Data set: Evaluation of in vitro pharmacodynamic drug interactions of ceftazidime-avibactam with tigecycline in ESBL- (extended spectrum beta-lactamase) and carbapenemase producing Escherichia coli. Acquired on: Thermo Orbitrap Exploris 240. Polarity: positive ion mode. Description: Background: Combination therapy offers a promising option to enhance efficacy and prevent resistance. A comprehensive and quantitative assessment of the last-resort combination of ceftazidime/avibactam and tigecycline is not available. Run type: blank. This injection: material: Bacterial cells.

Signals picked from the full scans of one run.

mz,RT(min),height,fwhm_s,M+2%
131.053,12.23,3.7e4,26,-
100.076,12.25,5.3e5,6,-
742.365,12.25,1.4e5,70,-
121.065,12.25,9.4e4,19,-
798.071,12.25,4.4e4,9,-
186.124,12.25,4.3e4,67,-
145.105,12.25,3.6e4,6,-
132.065,12.26,1.5e6,5,-
109.076,12.26,4.3e4,56,-
279.093,12.26,3.2e4,24,-
84.081,12.28,3.2e5,12,-
274.187,12.28,1.3e5,14,-
180.102,12.28,3.2e4,24,-
151.057,12.29,3.3e4,26,-
195.123,12.32,9.1e4,148,-
307.165,12.32,3.9e4,46,-
598.555,12.34,4.0e4,11,-
283.175,12.34,3.8e4,51,-
276.211,12.34,3.3e4,25,-
360.362,12.34,3.2e4,9,-
259.107,12.35,3.6e4,19,-
139.123,12.35,3.2e4,18,-
312.178,12.37,2.2e5,23,-
247.165,12.37,3.7e4,6,-
113.071,12.40,2.0e5,352,-
87.100,12.40,2.0e5,6,-
116.068,12.40,1.5e5,12,-
141.066,12.40,3.9e4,38,-
147.076,12.40,3.5e4,22,-
250.118,12.40,3.3e4,9,-
134.035,12.41,5.1e4,81,-
166.097,12.41,3.8e4,55,-
106.050,12.43,5.5e5,18,-
490.817,12.43,9.3e4,11,-
472.957,12.43,3.5e4,20,-
292.137,12.43,3.3e4,13,-
371.315,12.45,3.9e4,18,-
132.065,12.46,1.5e6,15,-
167.089,12.46,4.4e5,144,-
162.076,12.46,4.0e4,30,-
203.102,12.46,3.6e4,89,-
122.083,12.48,2.7e5,5,-
350.046,12.48,1.3e5,52,-
181.097,12.48,1.2e5,46,-
272.172,12.48,4.6e4,13,-
663.452,12.48,4.1e4,72,-
269.149,12.48,3.4e4,18,-
798.072,12.48,3.3e4,15,-
76.039,12.49,2.2e5,35,-
253.154,12.49,4.9e4,32,-
195.087,12.49,3.8e4,13,-
241.118,12.51,3.2e4,8,-
117.074,12.52,8.9e5,7,-
123.085,12.52,4.3e5,4,-
400.020,12.52,5.0e4,23,-
372.027,12.52,4.2e4,19,-
112.112,12.52,3.5e4,30,-
282.145,12.52,3.4e4,20,-
246.181,12.54,1.2e5,68,-
417.257,12.54,7.1e4,18,-
209.132,12.54,6.3e4,28,-
180.077,12.54,3.8e4,36,-
176.111,12.54,3.8e4,14,-
476.913,12.54,3.5e4,15,-
122.084,12.55,1.1e5,5,-
136.076,12.55,8.8e4,137,-
117.067,12.55,8.3e4,60,-
227.158,12.55,4.5e4,24,-
166.090,12.55,3.3e4,7,-
388.001,12.57,3.8e4,22,-
160.133,12.57,3.5e4,21,-
315.003,12.59,8.7e4,26,-
228.418,12.59,7.3e4,20,-
209.165,12.59,3.3e4,7,-
116.068,12.60,1.9e5,19,-
116.089,12.60,5.4e4,16,-
116.072,12.62,3.2e5,5,-
116.074,12.62,1.3e5,8,-
268.998,12.62,4.8e4,24,-
231.134,12.63,4.4e4,63,-
797.737,12.63,4.2e4,6,-
103.054,12.63,3.3e4,10,-
244.165,12.65,9.1e4,22,-
132.065,12.66,1.5e6,4,-
122.063,12.66,3.8e4,109,-
122.071,12.66,3.4e4,15,-
247.165,12.66,3.4e4,14,-
598.555,12.68,1.1e5,6,-
314.207,12.68,4.8e4,32,-
526.431,12.68,3.9e4,28,-
424.363,12.68,3.3e4,9,-
115.086,12.69,5.0e5,33,-
117.076,12.69,4.5e4,7,-
245.113,12.69,4.2e4,6,-
154.097,12.69,4.1e4,29,-
160.060,12.69,3.8e4,18,-
597.961,12.69,3.7e4,8,-
222.124,12.69,3.7e4,31,-
495.246,12.71,1.3e5,21,-
212.111,12.71,4.5e4,43,-
